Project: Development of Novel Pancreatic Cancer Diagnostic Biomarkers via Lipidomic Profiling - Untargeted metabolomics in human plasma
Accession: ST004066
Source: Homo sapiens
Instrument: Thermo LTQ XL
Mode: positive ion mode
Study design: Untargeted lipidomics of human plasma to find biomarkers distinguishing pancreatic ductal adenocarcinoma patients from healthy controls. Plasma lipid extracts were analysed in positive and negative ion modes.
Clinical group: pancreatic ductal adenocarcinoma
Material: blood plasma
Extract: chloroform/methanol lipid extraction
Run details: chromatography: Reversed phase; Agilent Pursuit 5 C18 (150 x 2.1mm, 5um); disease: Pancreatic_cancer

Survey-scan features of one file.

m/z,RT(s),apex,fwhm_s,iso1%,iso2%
376.257,103,3.4e7,8,22,2
393.284,103,2.5e7,11,22,-
398.239,103,8.2e6,21,23,-
414.213,104,6.7e5,5,-,-
419.259,109,6.0e5,3,-,-
314.231,111,4.3e5,4,-,-
327.007,111,4.4e5,2,-,-
217.142,115,4.3e5,4,-,-
185.116,115,4.1e5,31,-,-
286.142,116,7.3e5,6,-,-
157.083,118,6.4e5,52,-,-
83.046,120,6.6e5,51,-,-
394.257,120,4.9e5,7,-,-
316.247,127,8.5e5,10,-,-
231.158,132,3.6e5,3,-,-
121.121,135,3.7e7,40,-,-
260.192,135,6.1e5,30,-,-
195.035,135,5.0e5,27,-,-
62.067,135,4.8e5,31,-,-
189.096,135,4.1e5,20,-,-
239.160,135,3.9e5,4,-,-
199.168,135,7.0e5,43,-,-
149.116,135,4.4e5,36,-,-
260.229,140,6.7e5,3,-,-
244.226,144,6.2e5,9,-,-
221.153,144,6.1e5,6,-,-
249.181,146,5.5e5,9,-,-
191.178,146,4.4e5,7,-,-
121.121,147,3.3e7,15,-,-
299.199,147,4.7e5,3,-,-
339.191,147,4.5e5,4,-,-
185.116,149,4.0e5,4,-,-
219.194,151,7.5e5,6,-,-
245.173,151,5.5e5,5,-,-
241.176,151,5.3e5,3,-,-
195.035,151,4.4e5,3,-,-
149.116,154,4.3e5,6,-,-
336.252,163,6.1e5,8,-,-
274.272,164,6.1e5,4,-,-
301.215,167,3.7e6,9,20,-
341.207,167,1.8e6,14,-,-
365.207,168,9.2e5,15,-,-
325.214,169,9.9e5,16,-,-
205.078,169,9.2e5,2,-,-
259.189,172,2.2e7,7,16,-
276.215,172,2.4e6,6,-,-
185.116,172,1.7e6,7,-,-
313.142,172,1.2e6,4,-,-
281.171,173,6.8e6,7,14,-
288.288,175,3.7e6,10,-,-
279.158,176,1.2e7,7,18,-
205.085,176,3.6e6,6,-,-
301.140,176,4.7e6,6,-,-
149.022,176,2.4e6,7,-,-
360.251,178,1.6e6,6,-,-
365.207,178,1.2e6,4,-,-
200.200,183,5.6e5,3,-,-
393.309,184,3.1e7,6,24,3
415.291,184,2.0e6,6,-,-
378.262,188,7.5e5,5,-,-
260.192,189,6.2e5,8,-,-
